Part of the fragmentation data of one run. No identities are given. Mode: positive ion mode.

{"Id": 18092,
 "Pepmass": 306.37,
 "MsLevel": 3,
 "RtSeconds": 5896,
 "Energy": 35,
 "peak_list": [[110.0638, 10], [121.1118, 25], [123.7970, 6], [131.2079, 13], [145.2492, 13], [147.1292, 18], [182.3055, 7], [196.1638, 10], [210.3654, 11], [217.1477, 5], [222.3406, 25], [224.2216, 11], [239.2004, 6], [250.4292, 22], [264.2643, 10], [271.4321, 6], [289.4516, 100], [304.4880, 10]]}

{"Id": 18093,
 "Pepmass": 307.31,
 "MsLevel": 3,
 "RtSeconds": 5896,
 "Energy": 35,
 "peak_list": [[94.9911, 13], [109.0375, 6], [121.0401, 5], [123.2017, 7], [135.0770, 4], [136.9928, 6], [161.3488, 12], [163.2199, 14], [189.0419, 7], [205.3781, 6], [237.1638, 16], [245.2750, 100], [251.2734, 16], [271.4133, 12], [279.2027, 11]]}

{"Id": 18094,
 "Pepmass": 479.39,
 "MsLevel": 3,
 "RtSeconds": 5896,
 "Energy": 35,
 "peak_list": [[419.2481, 23], [420.2815, 100]]}

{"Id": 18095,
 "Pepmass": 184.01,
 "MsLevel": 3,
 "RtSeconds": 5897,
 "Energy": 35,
 "peak_list": [[59.9923, 8], [70.8313, 6], [85.9296, 100], [125.0074, 47], [166.0639, 10]]}

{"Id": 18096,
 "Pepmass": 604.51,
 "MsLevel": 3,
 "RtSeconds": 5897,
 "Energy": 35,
 "peak_list": [[181.1920, 17], [193.1617, 20], [227.3275, 16], [238.1927, 32], [247.5573, 18], [248.2219, 14], [262.9704, 100], [265.1832, 34], [266.2903, 93], [283.2639, 15], [301.3394, 30], [319.1649, 75], [320.3634, 53], [321.2791, 25], [336.4955, 19], [341.3002, 41], [342.5353, 67], [530.8143, 31]]}

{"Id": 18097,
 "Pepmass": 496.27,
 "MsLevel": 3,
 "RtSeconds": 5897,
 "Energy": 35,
 "peak_list": [[183.9958, 78], [478.4001, 100]]}

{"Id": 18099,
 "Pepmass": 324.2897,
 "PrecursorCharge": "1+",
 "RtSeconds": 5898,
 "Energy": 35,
 "peak_list": [[175.2102, 5], [212.2184, 6], [228.2154, 9], [240.2191, 10], [242.2962, 5], [245.2822, 60], [254.1417, 7], [263.1964, 31], [268.1481, 11], [306.3360, 100]]}

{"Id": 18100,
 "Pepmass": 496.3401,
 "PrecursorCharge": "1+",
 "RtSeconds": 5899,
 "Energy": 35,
 "peak_list": [[183.9889, 100], [185.1671, 8], [478.4524, 90], [479.3883, 59]]}

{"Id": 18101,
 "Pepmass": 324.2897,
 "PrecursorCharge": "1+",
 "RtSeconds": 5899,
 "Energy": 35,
 "peak_list": [[245.1419, 5], [246.2554, 36], [264.2182, 34], [269.2160, 8], [307.2973, 100], [308.2867, 72]]}

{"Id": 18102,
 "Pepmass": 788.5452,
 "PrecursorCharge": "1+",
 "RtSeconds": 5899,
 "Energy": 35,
 "peak_list": [[603.5104, 20], [604.6009, 100]]}

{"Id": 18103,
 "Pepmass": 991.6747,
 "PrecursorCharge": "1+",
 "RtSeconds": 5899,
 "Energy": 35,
 "peak_list": [[478.4644, 37], [479.3721, 6], [496.3321, 100], [497.2671, 24], [510.3518, 9], [679.2325, 14]]}

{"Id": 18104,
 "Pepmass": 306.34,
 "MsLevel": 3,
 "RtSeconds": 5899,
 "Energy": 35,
 "peak_list": [[95.0310, 24], [112.1677, 15], [121.0186, 17], [123.6700, 73], [140.0816, 29], [152.1249, 36], [154.0585, 41], [182.1829, 13], [194.1606, 22], [221.3581, 45], [222.4722, 47], [238.6655, 16], [245.4768, 49], [250.3324, 100], [261.5076, 15], [262.6797, 26], [288.3249, 21], [304.3806, 34]]}

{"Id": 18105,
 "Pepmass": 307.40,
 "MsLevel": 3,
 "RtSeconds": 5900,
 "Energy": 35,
 "peak_list": [[94.5669, 16], [109.0600, 14], [121.0735, 11], [132.8997, 5], [135.0647, 9], [146.8895, 8], [148.9072, 7], [164.7752, 6], [175.1144, 17], [177.3601, 9], [179.0959, 14], [189.2661, 6], [191.1273, 4], [243.2381, 4], [245.2289, 100], [251.1012, 15], [265.2681, 4]]}

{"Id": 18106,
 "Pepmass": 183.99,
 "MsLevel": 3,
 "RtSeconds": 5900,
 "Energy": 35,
 "peak_list": [[59.9890, 5], [86.0186, 100], [124.9421, 30], [166.0435, 5]]}

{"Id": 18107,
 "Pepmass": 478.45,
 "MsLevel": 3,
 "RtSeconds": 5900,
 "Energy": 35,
 "peak_list": [[419.2871, 100], [420.3899, 58]]}

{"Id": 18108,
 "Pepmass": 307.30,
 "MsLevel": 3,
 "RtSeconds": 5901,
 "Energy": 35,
 "peak_list": [[94.9147, 30], [98.0865, 47], [137.1466, 62], [140.4119, 32], [150.2919, 35], [151.3545, 26], [162.0245, 29], [176.3366, 32], [189.2418, 35], [211.1138, 25], [236.9905, 26], [245.2989, 89], [251.2444, 100], [263.5922, 34], [271.4324, 50], [278.9703, 81], [289.2787, 30], [305.3208, 39]]}

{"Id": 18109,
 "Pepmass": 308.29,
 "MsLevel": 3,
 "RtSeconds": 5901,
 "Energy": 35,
 "peak_list": [[95.0559, 30], [121.2926, 9], [122.2173, 16], [123.1698, 12], [133.0883, 15], [151.9880, 21], [161.0584, 18], [166.2339, 11], [175.1960, 70], [176.0200, 18], [182.1401, 11], [190.0941, 32], [203.0285, 13], [246.2182, 100], [251.0228, 20], [252.2746, 14], [264.4282, 9], [290.3853, 48]]}

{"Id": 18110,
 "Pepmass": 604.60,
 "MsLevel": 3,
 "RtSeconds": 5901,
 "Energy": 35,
 "peak_list": [[193.3867, 32], [218.0391, 100], [221.0991, 92], [247.4153, 34], [248.9304, 19], [264.2076, 36], [265.4509, 32], [288.4379, 73], [302.6753, 20], [319.1538, 83], [320.5725, 96], [342.7076, 46], [392.2036, 43], [530.7429, 28], [548.6467, 90]]}

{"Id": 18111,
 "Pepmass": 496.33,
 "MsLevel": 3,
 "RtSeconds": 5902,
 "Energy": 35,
 "peak_list": [[183.9319, 76], [478.4087, 100]]}

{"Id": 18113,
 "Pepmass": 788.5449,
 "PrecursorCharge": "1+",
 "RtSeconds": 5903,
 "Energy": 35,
 "peak_list": [[603.6756, 32], [604.6689, 100]]}

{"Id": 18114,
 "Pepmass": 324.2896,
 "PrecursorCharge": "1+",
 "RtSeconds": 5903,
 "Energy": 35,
 "peak_list": [[241.2013, 10], [245.0675, 10], [246.2848, 40], [263.3194, 9], [264.2369, 31], [269.2662, 12], [306.2757, 29], [307.3074, 100]]}

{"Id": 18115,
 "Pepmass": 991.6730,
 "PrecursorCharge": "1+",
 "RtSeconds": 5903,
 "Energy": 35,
 "peak_list": [[478.4360, 25], [479.4592, 7], [496.2776, 100], [497.3729, 24], [510.3031, 9], [679.3153, 15], [680.2552, 4]]}

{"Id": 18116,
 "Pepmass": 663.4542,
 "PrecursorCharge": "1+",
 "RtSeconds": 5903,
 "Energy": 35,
 "peak_list": [[495.3106, 5], [551.3403, 48], [607.3494, 100]]}

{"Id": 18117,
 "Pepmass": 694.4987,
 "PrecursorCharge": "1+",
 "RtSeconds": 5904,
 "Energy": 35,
 "peak_list": [[607.3881, 6], [663.3422, 100]]}

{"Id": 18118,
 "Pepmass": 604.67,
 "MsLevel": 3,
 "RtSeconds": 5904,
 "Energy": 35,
 "peak_list": [[204.5571, 18], [263.2777, 79], [265.2326, 21], [267.2859, 94], [274.4141, 17], [286.2780, 27], [319.0150, 100], [320.5679, 30], [340.3405, 59], [418.3003, 21], [548.5571, 38]]}

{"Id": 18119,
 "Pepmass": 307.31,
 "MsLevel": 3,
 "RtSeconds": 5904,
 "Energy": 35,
 "peak_list": [[97.9667, 46], [213.3894, 73], [237.1504, 100], [245.3752, 34], [253.3778, 41], [271.3519, 34], [279.1576, 27], [289.4001, 88]]}

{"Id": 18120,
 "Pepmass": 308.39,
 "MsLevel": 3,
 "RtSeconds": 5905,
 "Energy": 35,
 "peak_list": [[106.8805, 12], [109.1085, 41], [124.0744, 13], [136.0104, 22], [152.1004, 14], [174.0567, 14], [176.2902, 42], [195.3148, 18], [195.9256, 43], [201.9966, 15], [205.9702, 27], [226.1357, 13], [233.1399, 17], [245.3366, 23], [246.2273, 100], [248.1205, 15], [252.2913, 17], [290.4394, 82]]}

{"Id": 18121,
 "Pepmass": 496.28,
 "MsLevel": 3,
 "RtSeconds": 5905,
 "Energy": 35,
 "peak_list": [[184.0056, 82], [478.4014, 100]]}

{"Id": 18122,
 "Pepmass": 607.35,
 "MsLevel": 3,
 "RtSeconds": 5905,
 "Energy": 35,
 "peak_list": [[495.3345, 33], [551.2770, 100]]}

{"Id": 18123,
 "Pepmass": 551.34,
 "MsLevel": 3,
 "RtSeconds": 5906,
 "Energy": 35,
 "peak_list": [[495.3220, 100]]}

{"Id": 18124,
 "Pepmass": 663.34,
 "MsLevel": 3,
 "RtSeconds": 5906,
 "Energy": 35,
 "peak_list": [[551.3463, 51], [606.7781, 5], [607.4500, 100]]}

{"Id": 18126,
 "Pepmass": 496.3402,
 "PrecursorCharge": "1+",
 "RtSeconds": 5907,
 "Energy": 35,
 "peak_list": [[184.0719, 95], [478.4091, 100]]}

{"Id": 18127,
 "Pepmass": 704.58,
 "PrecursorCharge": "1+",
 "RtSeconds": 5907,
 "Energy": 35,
 "peak_list": [[436.0821, 5], [465.3276, 6], [488.5857, 5], [521.5609, 4], [563.5997, 45], [589.7302, 5], [685.5716, 100], [686.5399, 38]]}

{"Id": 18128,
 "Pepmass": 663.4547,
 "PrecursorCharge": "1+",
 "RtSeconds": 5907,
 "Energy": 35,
 "peak_list": [[495.3432, 5], [551.2542, 50], [607.3117, 100]]}

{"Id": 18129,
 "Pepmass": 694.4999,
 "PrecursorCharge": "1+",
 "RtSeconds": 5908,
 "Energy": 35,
 "peak_list": [[607.3514, 5], [663.3508, 100]]}

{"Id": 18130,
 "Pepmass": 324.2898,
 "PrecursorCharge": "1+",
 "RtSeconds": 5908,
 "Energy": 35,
 "peak_list": [[158.0510, 6], [176.2190, 5], [212.0379, 4], [229.2287, 5], [245.2409, 11], [246.2694, 49], [255.2904, 5], [263.1888, 14], [264.2476, 30], [268.1619, 9], [269.1544, 52], [307.3166, 100], [308.2565, 89]]}

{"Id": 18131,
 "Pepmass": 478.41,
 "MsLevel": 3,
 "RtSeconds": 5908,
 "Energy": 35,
 "peak_list": [[283.3714, 6], [419.4021, 100]]}

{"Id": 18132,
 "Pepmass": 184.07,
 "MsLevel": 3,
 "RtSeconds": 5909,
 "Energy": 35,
 "peak_list": [[60.0070, 10], [86.0058, 100], [124.9516, 44], [165.9918, 5]]}

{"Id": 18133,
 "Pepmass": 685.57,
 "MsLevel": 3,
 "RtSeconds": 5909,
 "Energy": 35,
 "peak_list": [[264.2737, 11], [323.2473, 13], [358.3102, 15], [502.7050, 52], [625.6610, 13], [626.4757, 100], [629.6580, 9]]}

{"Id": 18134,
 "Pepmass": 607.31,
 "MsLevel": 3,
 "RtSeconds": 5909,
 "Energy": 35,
 "peak_list": [[495.3572, 30], [551.2907, 100]]}

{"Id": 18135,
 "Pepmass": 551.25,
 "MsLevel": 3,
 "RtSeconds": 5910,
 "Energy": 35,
 "peak_list": [[495.2771, 100]]}

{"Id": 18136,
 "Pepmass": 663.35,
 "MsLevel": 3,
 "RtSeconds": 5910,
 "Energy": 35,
 "peak_list": [[495.3680, 5], [551.2849, 43], [607.3217, 100]]}

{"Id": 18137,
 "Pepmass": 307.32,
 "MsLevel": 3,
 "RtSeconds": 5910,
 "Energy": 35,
 "peak_list": [[149.3357, 34], [160.2449, 68], [166.0253, 26], [173.1326, 100], [197.0102, 40], [198.1588, 22], [231.2195, 21], [249.1290, 39], [251.2139, 92], [260.1672, 22], [265.2499, 38]]}

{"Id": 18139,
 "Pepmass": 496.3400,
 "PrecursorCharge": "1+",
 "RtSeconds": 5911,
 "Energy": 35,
 "peak_list": [[183.9735, 91], [478.3965, 100]]}

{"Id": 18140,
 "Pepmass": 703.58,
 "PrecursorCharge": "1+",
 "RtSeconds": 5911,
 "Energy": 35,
 "peak_list": [[334.9274, 4], [358.9452, 21], [407.3845, 10], [520.7065, 19], [562.5003, 5], [568.0576, 14], [578.5095, 24], [626.5109, 21], [685.4565, 100]]}

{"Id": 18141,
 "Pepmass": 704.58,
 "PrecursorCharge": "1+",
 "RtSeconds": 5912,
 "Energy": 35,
 "peak_list": [[322.2980, 4], [495.5931, 5], [563.3634, 35], [627.5604, 8], [685.5319, 100], [686.5197, 54], [687.3832, 9]]}

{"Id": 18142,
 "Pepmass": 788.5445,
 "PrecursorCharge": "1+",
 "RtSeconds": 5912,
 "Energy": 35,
 "peak_list": [[603.5906, 100]]}

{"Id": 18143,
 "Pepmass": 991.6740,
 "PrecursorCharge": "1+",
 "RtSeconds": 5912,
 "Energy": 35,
 "peak_list": [[478.4069, 40], [496.3485, 100], [679.2659, 17], [932.2279, 4]]}

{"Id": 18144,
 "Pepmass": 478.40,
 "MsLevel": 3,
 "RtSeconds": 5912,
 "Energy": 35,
 "peak_list": [[419.2744, 100]]}

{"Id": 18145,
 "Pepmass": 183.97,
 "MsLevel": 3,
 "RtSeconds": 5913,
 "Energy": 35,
 "peak_list": [[60.0680, 6], [86.0284, 100], [124.9553, 37], [166.0523, 10]]}

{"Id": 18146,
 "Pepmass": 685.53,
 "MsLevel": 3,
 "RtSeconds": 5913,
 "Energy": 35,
 "peak_list": [[264.2358, 6], [272.4032, 10], [360.7359, 6], [502.2763, 34], [626.4350, 100], [667.6909, 9]]}

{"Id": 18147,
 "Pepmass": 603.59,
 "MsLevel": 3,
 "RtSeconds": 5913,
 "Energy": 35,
 "peak_list": [[192.9400, 14], [205.3383, 30], [223.1028, 12], [247.3182, 39], [248.9884, 37], [263.1062, 100], [265.3026, 68], [277.3149, 25], [291.2147, 15], [301.4596, 26], [319.4293, 17], [321.0889, 12], [323.5650, 22], [332.1150, 20], [339.2289, 13], [341.3535, 56], [529.5601, 88], [547.4472, 22]]}

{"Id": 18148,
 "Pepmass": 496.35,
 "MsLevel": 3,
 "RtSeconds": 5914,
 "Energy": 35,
 "peak_list": [[184.0656, 94], [478.4334, 100]]}

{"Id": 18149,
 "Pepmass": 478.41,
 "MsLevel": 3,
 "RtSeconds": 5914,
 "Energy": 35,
 "peak_list": [[283.6703, 4], [419.3162, 100]]}

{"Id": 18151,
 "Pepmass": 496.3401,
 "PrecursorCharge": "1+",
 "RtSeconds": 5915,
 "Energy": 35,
 "peak_list": [[184.0152, 91], [478.3991, 100]]}

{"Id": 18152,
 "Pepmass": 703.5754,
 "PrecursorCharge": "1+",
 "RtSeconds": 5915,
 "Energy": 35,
 "peak_list": [[561.4492, 6], [567.5219, 7], [578.5358, 4], [626.5419, 5], [650.6284, 5], [685.5715, 100]]}

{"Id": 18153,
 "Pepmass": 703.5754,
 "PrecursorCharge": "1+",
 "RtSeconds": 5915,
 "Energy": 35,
 "peak_list": [[563.4957, 8], [568.2237, 7], [626.1078, 8], [626.7335, 12], [654.4793, 5], [685.5128, 100], [686.4682, 42]]}

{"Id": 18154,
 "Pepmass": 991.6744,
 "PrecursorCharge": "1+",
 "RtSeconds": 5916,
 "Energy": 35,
 "peak_list": [[478.4081, 36], [496.3648, 100], [679.1995, 15]]}

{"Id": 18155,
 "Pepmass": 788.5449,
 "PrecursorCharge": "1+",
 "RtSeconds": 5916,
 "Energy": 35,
 "peak_list": [[603.6136, 100]]}

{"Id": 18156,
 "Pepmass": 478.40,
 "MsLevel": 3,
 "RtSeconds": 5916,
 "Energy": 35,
 "peak_list": [[283.3096, 5], [419.3197, 100]]}

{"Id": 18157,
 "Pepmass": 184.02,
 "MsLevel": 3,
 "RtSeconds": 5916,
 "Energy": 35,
 "peak_list": [[59.9056, 7], [85.8943, 100], [124.8973, 27], [166.1257, 14]]}

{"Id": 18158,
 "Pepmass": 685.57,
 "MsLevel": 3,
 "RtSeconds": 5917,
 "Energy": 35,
 "peak_list": [[502.6261, 21], [509.4206, 28], [516.6213, 7], [626.4386, 100], [641.2100, 8]]}

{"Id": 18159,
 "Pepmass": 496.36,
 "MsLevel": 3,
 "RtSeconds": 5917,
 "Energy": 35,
 "peak_list": [[184.0764, 100], [478.4441, 92]]}

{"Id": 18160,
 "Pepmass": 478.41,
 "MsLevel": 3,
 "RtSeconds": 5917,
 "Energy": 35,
 "peak_list": [[239.1078, 5], [419.2956, 100]]}

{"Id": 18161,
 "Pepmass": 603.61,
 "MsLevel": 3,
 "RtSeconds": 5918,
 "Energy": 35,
 "peak_list": [[174.5689, 6], [189.2077, 7], [191.0405, 12], [198.5422, 9], [199.2825, 7], [209.1097, 10], [237.0217, 6], [247.3364, 15], [249.2326, 12], [263.0640, 6], [265.4420, 100], [319.3682, 55], [341.3688, 10], [386.0432, 7], [397.4595, 4], [511.9944, 33], [529.5180, 46]]}

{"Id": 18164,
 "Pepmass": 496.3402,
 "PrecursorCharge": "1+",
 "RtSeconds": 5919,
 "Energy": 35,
 "peak_list": [[184.0132, 100], [185.1159, 8], [478.4290, 92], [479.3999, 57]]}

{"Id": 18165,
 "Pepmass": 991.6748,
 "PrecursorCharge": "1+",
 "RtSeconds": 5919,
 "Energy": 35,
 "peak_list": [[478.3826, 34], [496.3725, 100], [510.3525, 5], [679.3387, 9]]}

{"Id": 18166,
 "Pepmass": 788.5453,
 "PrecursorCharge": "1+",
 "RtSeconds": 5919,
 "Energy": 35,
 "peak_list": [[603.5327, 100]]}

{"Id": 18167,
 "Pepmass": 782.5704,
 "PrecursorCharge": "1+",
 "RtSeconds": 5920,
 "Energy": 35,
 "peak_list": [[259.9795, 40], [262.8381, 100], [271.2005, 32], [331.0370, 35], [478.5700, 67], [482.3889, 25], [496.2564, 19], [583.4933, 16], [699.5369, 22], [764.6363, 88]]}

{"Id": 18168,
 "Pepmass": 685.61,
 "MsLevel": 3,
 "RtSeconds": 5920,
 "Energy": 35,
 "peak_list": [[204.2946, 7], [254.9889, 28], [263.7628, 11], [502.5752, 18], [626.3596, 100]]}

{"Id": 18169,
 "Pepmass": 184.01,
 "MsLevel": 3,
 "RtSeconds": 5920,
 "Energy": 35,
 "peak_list": [[59.9637, 10], [85.9939, 100], [124.8464, 44], [166.0242, 6]]}

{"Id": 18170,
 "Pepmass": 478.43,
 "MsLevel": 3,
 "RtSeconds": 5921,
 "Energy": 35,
 "peak_list": [[419.3002, 100], [420.3517, 18]]}

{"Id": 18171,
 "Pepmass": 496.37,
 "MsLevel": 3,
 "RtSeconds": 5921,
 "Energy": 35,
 "peak_list": [[184.0942, 72], [219.2413, 7], [477.9208, 5], [478.5212, 100]]}

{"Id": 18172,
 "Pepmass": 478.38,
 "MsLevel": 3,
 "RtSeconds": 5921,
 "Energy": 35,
 "peak_list": [[419.4359, 100]]}

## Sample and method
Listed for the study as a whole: food metagenome, blank sample
MS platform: LTQ-FT (Thermo Fisher Scientific)
Sample: organism: food metagenome; food: Bread
Project: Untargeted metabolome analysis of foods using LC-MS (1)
